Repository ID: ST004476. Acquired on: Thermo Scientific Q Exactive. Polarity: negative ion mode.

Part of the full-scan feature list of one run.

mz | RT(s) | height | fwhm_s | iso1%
111.947 | 247 | 1.0e5 | 36 | -
95.980 | 247 | 8.0e4 | 14 | -
168.981 | 247 | 7.3e4 | 6 | -
199.969 | 247 | 7.3e4 | 7 | -
484.041 | 247 | 6.8e4 | 9 | -
96.977 | 247 | 5.2e4 | 10 | -
154.966 | 247 | 2.2e5 | 9 | -
135.030 | 247 | 2.0e5 | 11 | -
201.113 | 247 | 1.2e5 | 10 | -
305.045 | 247 | 8.1e4 | 18 | -
121.972 | 247 | 7.0e4 | 15 | -
587.073 | 247 | 6.5e4 | 7 | -
76.970 | 247 | 5.9e4 | 15 | -
120.067 | 247 | 4.6e4 | 28 | -
189.077 | 247 | 4.6e4 | 65 | -
297.972 | 247 | 4.5e4 | 9 | -
124.991 | 248 | 8.4e4 | 22 | -
122.976 | 249 | 1.9e5 | 12 | -
194.906 | 249 | 7.0e4 | 9 | -
165.019 | 249 | 3.1e5 | 26 | -
282.084 | 249 | 1.2e5 | 25 | -
164.000 | 249 | 9.1e4 | 85 | -
418.000 | 249 | 8.2e4 | 10 | -
341.113 | 249 | 7.3e4 | 7 | -
355.981 | 249 | 5.9e4 | 8 | -
106.024 | 249 | 5.6e4 | 37 | -
149.061 | 249 | 5.5e4 | 133 | -
119.061 | 249 | 4.3e4 | 82 | -
286.978 | 249 | 4.1e4 | 19 | -
159.066 | 250 | 3.1e5 | 13 | -
123.989 | 250 | 2.6e5 | 14 | -
173.093 | 250 | 1.4e5 | 8 | -
430.390 | 250 | 1.2e5 | 69 | 26
164.058 | 250 | 9.8e4 | 24 | -
273.000 | 250 | 8.8e4 | 16 | -
297.153 | 250 | 6.1e4 | 90 | -
161.913 | 250 | 4.6e4 | 20 | -
187.003 | 250 | 2.2e5 | 26 | -
181.966 | 250 | 1.7e5 | 76 | 23
283.078 | 250 | 1.6e5 | 36 | -
325.184 | 250 | 1.3e5 | 88 | -
135.971 | 250 | 7.5e4 | 15 | -
174.986 | 250 | 5.6e4 | 102 | -
356.171 | 251 | 4.9e4 | 63 | -
177.092 | 251 | 4.1e4 | 22 | -
136.991 | 252 | 5.6e4 | 51 | -
81.046 | 252 | 4.4e4 | 76 | -
79.957 | 252 | 3.3e5 | 8 | -
106.041 | 252 | 2.1e5 | 2 | -
149.047 | 252 | 1.3e5 | 10 | -
132.900 | 252 | 4.8e4 | 15 | -
130.957 | 252 | 4.1e4 | 37 | -
115.077 | 253 | 3.4e5 | 129 | 8
105.019 | 253 | 1.5e5 | 7 | -
152.035 | 253 | 1.2e5 | 177 | -
491.115 | 253 | 6.4e4 | 9 | -
226.075 | 253 | 4.9e4 | 11 | -
130.039 | 253 | 3.2e5 | 7 | -
124.051 | 253 | 2.0e5 | 9 | -
119.076 | 253 | 1.5e5 | 8 | -
87.045 | 254 | 2.4e5 | 109 | -
265.075 | 254 | 1.3e5 | 93 | -
182.138 | 254 | 5.8e4 | 68 | -
116.007 | 254 | 5.2e4 | 23 | -
105.955 | 254 | 4.8e4 | 9 | -
140.964 | 254 | 4.7e4 | 6 | -
113.989 | 254 | 4.4e4 | 133 | -
146.063 | 254 | 4.1e4 | 49 | -
130.135 | 254 | 4.4e5 | 8 | -
101.061 | 254 | 3.5e5 | 126 | 6
211.134 | 254 | 2.2e5 | 68 | -
156.001 | 254 | 1.7e5 | 62 | -
72.009 | 254 | 1.5e5 | 129 | -
311.168 | 254 | 1.4e5 | 99 | -
389.291 | 254 | 1.2e5 | 127 | -
156.998 | 254 | 1.1e5 | 79 | -
91.030 | 254 | 5.2e4 | 66 | -
147.093 | 254 | 5.1e4 | 130 | -
233.154 | 255 | 2.5e5 | 144 | 17
171.066 | 255 | 1.4e5 | 68 | -
167.021 | 255 | 1.3e5 | 15 | -
366.101 | 255 | 8.4e4 | 14 | -
173.057 | 255 | 7.9e4 | 16 | -
158.127 | 255 | 7.1e4 | 76 | -
267.090 | 255 | 6.5e4 | 65 | -
166.994 | 256 | 7.3e4 | 178 | -
123.056 | 256 | 5.8e4 | 132 | -
115.007 | 256 | 2.2e5 | 176 | -
215.051 | 256 | 4.3e4 | 79 | -
247.166 | 257 | 6.3e4 | 13 | -
315.254 | 257 | 5.9e4 | 65 | -
119.077 | 257 | 1.8e5 | 8 | -
143.108 | 259 | 3.2e5 | 136 | -
227.201 | 259 | 1.9e5 | 125 | -
402.359 | 259 | 6.9e4 | 68 | -
99.045 | 259 | 5.3e4 | 170 | -
288.007 | 259 | 4.8e4 | 38 | -
241.086 | 259 | 2.9e5 | 27 | -
205.160 | 259 | 2.3e5 | 61 | -
79.957 | 260 | 2.6e5 | 30 | -
241.217 | 260 | 1.1e5 | 125 | -
127.077 | 260 | 5.3e4 | 60 | -
152.048 | 260 | 1.1e5 | 27 | -
185.154 | 260 | 9.1e4 | 68 | -
87.003 | 260 | 8.2e4 | 106 | -
346.260 | 260 | 4.5e4 | 70 | -
180.041 | 261 | 4.5e4 | 154 | -
130.040 | 262 | 2.0e5 | 7 | -
124.052 | 262 | 1.4e5 | 12 | -
123.963 | 262 | 1.4e5 | 7 | -
122.025 | 262 | 8.2e4 | 4 | -
129.092 | 262 | 1.6e5 | 95 | -
241.156 | 263 | 4.1e5 | 145 | -
151.043 | 263 | 5.8e4 | 85 | -
417.322 | 263 | 4.9e4 | 64 | -
250.145 | 263 | 2.2e5 | 133 | -
124.051 | 263 | 1.9e5 | 9 | -
178.072 | 263 | 1.5e5 | 30 | -
269.248 | 263 | 9.7e4 | 101 | -
149.047 | 263 | 9.5e4 | 4 | -
163.040 | 263 | 8.7e4 | 65 | -
156.005 | 263 | 7.1e4 | 69 | -
119.050 | 263 | 6.5e4 | 46 | -
133.077 | 263 | 5.2e4 | 76 | -
180.144 | 263 | 4.3e4 | 27 | -
102.056 | 266 | 1.9e5 | 33 | -
105.955 | 266 | 4.1e4 | 7 | -
201.113 | 266 | 4.1e4 | 15 | -
85.974 | 267 | 5.8e4 | 7 | -
141.071 | 267 | 5.7e4 | 10 | -
140.964 | 267 | 5.2e4 | 7 | -
212.059 | 267 | 4.8e4 | 34 | -
122.025 | 268 | 9.2e4 | 2 | -
179.067 | 269 | 2.0e5 | 29 | -
242.159 | 269 | 5.5e4 | 68 | -
396.348 | 269 | 4.4e4 | 61 | -
422.160 | 269 | 4.2e4 | 29 | -
154.045 | 269 | 4.1e4 | 26 | -
278.161 | 270 | 9.6e4 | 4 | -
165.034 | 270 | 6.7e4 | 31 | -
96.962 | 272 | 4.8e4 | 6 | -
171.139 | 272 | 2.8e5 | 134 | -
297.145 | 272 | 1.9e5 | 28 | -
165.041 | 273 | 1.2e5 | 28 | -
146.025 | 273 | 9.0e4 | 94 | -
148.041 | 273 | 4.3e4 | 56 | -
157.976 | 276 | 5.5e4 | 75 | -
180.144 | 276 | 4.1e4 | 48 | -
96.962 | 276 | 5.1e4 | 7 | -
119.077 | 278 | 1.7e5 | 7 | -
165.040 | 278 | 1.1e5 | 4 | -
122.025 | 278 | 9.7e4 | 7 | -
91.030 | 278 | 4.5e4 | 15 | -
151.040 | 279 | 1.5e5 | 176 | -
136.863 | 279 | 4.9e4 | 5 | -
116.026 | 279 | 4.2e4 | 79 | -
122.025 | 281 | 8.9e4 | 5 | -
85.974 | 281 | 5.5e4 | 36 | -
165.040 | 282 | 1.0e5 | 8 | -
124.052 | 282 | 9.0e4 | 20 | -
117.004 | 282 | 7.8e4 | 176 | -
130.135 | 282 | 7.1e4 | 28 | -
210.981 | 282 | 5.2e4 | 32 | -
96.962 | 282 | 4.6e4 | 5 | -
149.047 | 282 | 4.5e4 | 11 | -
180.030 | 284 | 4.6e4 | 65 | -
106.041 | 285 | 2.4e5 | 2 | -
136.863 | 285 | 6.6e4 | 7 | -
210.999 | 287 | 1.2e5 | 61 | -
183.963 | 287 | 5.7e4 | 52 | -
238.025 | 288 | 7.3e4 | 36 | -
160.935 | 288 | 5.3e4 | 52 | -
140.025 | 288 | 4.2e4 | 142 | -
165.041 | 289 | 1.0e5 | 5 | -
120.017 | 289 | 4.6e4 | 96 | -
265.044 | 290 | 1.5e5 | 33 | -
122.025 | 290 | 8.3e4 | 7 | -
327.063 | 290 | 1.3e5 | 33 | -
96.962 | 290 | 5.0e4 | 14 | -
167.010 | 293 | 6.2e4 | 65 | -
202.048 | 293 | 1.7e5 | 39 | -
418.001 | 293 | 5.2e4 | 29 | -
106.041 | 294 | 2.8e5 | 2 | -
136.863 | 294 | 6.6e4 | 9 | -
91.030 | 294 | 4.9e4 | 20 | -
125.097 | 294 | 4.3e4 | 81 | -
147.963 | 295 | 4.1e4 | 43 | -
135.045 | 296 | 1.7e5 | 135 | -
165.041 | 296 | 8.3e4 | 8 | -
122.025 | 297 | 9.4e4 | 7 | -
106.024 | 297 | 5.9e4 | 34 | -
355.981 | 298 | 1.1e5 | 24 | -
440.959 | 298 | 5.0e4 | 21 | -
206.942 | 299 | 5.7e4 | 155 | -
121.944 | 299 | 5.1e4 | 37 | -
231.943 | 299 | 4.1e4 | 20 | -
148.970 | 300 | 6.5e4 | 45 | -
166.014 | 301 | 8.2e4 | 78 | -
200.174 | 301 | 4.9e4 | 62 | -
105.960 | 301 | 4.4e4 | 89 | -
